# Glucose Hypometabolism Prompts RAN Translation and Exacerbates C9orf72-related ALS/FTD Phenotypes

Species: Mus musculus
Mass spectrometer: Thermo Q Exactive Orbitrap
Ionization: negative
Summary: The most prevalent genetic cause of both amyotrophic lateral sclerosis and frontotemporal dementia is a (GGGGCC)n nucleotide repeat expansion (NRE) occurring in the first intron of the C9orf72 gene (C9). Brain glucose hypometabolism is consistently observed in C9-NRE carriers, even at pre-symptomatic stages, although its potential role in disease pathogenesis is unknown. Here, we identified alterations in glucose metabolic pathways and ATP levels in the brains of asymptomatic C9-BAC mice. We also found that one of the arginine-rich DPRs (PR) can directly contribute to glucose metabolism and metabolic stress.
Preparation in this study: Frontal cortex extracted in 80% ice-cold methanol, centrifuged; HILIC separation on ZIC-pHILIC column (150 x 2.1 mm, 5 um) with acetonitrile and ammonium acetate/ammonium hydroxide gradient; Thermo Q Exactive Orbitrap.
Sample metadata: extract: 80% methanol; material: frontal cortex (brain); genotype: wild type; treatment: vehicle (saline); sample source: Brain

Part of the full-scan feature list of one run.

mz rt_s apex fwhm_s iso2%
89.024 8 1.1e6 9 -
89.024 20 9.6e5 7 -
155.002 23 8.2e5 7 -
94.980 23 4.9e5 33 -
89.024 24 1.1e6 15 -
89.024 35 9.4e5 10 -
155.002 40 8.1e5 16 -
88.004 40 4.6e5 5 -
88.004 46 4.1e5 10 -
155.002 53 8.1e5 33 -
89.024 54 1.1e6 12 -
94.980 54 4.3e5 100 -
88.004 62 4.3e5 38 -
155.002 82 7.4e5 14 -
155.002 100 7.4e5 14 -
155.002 108 7.3e5 16 -
89.024 113 1.0e6 38 -
88.004 113 4.4e5 89 -
155.002 122 7.2e5 10 -
168.989 130 2.0e6 8 -
212.979 130 1.4e6 8 -
89.024 130 8.2e5 10 -
155.002 142 7.1e5 29 -
89.024 143 9.4e5 7 -
89.024 146 9.3e5 12 -
155.002 169 7.0e5 24 -
143.108 172 3.6e5 19 -
89.024 184 8.9e5 10 -
88.004 189 4.2e5 26 -
114.989 193 4.7e5 9 -
101.024 193 4.1e5 107 -
112.954 197 6.1e5 10 -
128.035 198 4.4e6 8 -
113.017 198 5.8e5 9 -
174.986 200 7.2e5 27 -
112.980 200 3.3e5 19 -
155.002 201 7.0e5 21 -
112.985 202 1.3e8 19 1
226.978 202 3.4e6 13 1
248.960 202 3.0e5 11 -
194.988 203 3.9e5 16 3
112.989 205 6.1e5 25 -
113.017 205 5.6e5 11 -
112.955 205 4.9e5 8 -
112.991 205 4.0e5 18 -
117.019 205 3.9e5 17 -
155.002 206 7.6e5 13 -
128.035 211 4.3e6 116 -
117.019 211 4.0e5 94 -
114.989 211 3.6e5 9 -
89.024 212 9.1e5 28 -
121.041 212 3.7e5 18 -
137.024 225 5.0e5 19 -
155.002 232 7.4e5 31 -
88.004 240 4.4e5 89 -
89.024 242 9.2e5 11 -
89.024 250 9.1e5 8 -
131.071 253 5.5e5 22 -
89.024 255 8.0e5 8 -
89.024 270 7.8e5 8 -
89.024 273 8.4e5 9 -
155.002 283 7.4e5 33 -
111.020 284 6.4e6 12 -
89.024 284 9.0e5 19 -
233.103 291 1.1e6 13 1
155.002 291 7.7e5 8 -
101.024 299 3.8e5 31 -
89.024 306 1.0e6 13 -
117.019 306 4.1e5 7 -
130.087 307 4.4e5 12 -
101.024 307 4.3e5 14 -
190.054 310 2.0e6 13 4
155.002 310 8.9e5 16 -
88.004 310 4.6e5 24 -
408.113 310 3.1e5 23 -
326.094 311 3.3e5 16 -
457.151 312 4.1e5 12 -
156.991 312 3.2e5 266 -
808.268 312 3.0e5 16 -
326.110 313 6.7e7 16 2
134.047 313 2.3e7 19 -
266.089 313 1.3e7 16 1
302.066 313 6.3e6 18 31
541.171 313 5.2e6 18 4
533.186 313 2.0e6 14 4
540.175 313 1.3e6 18 -
135.044 313 4.4e5 19 -
312.095 313 3.5e5 16 -
329.085 314 2.7e6 22 2
348.092 314 6.1e5 19 -
326.131 316 4.1e5 16 -
637.159 316 3.9e5 22 -
155.002 317 8.8e5 10 -
117.056 320 1.9e6 13 -
89.024 322 9.8e5 12 -
88.004 327 4.4e5 32 -
131.035 339 3.0e5 23 -
112.052 342 5.2e6 13 -
101.024 352 4.2e5 41 -
495.117 358 5.8e5 10 5
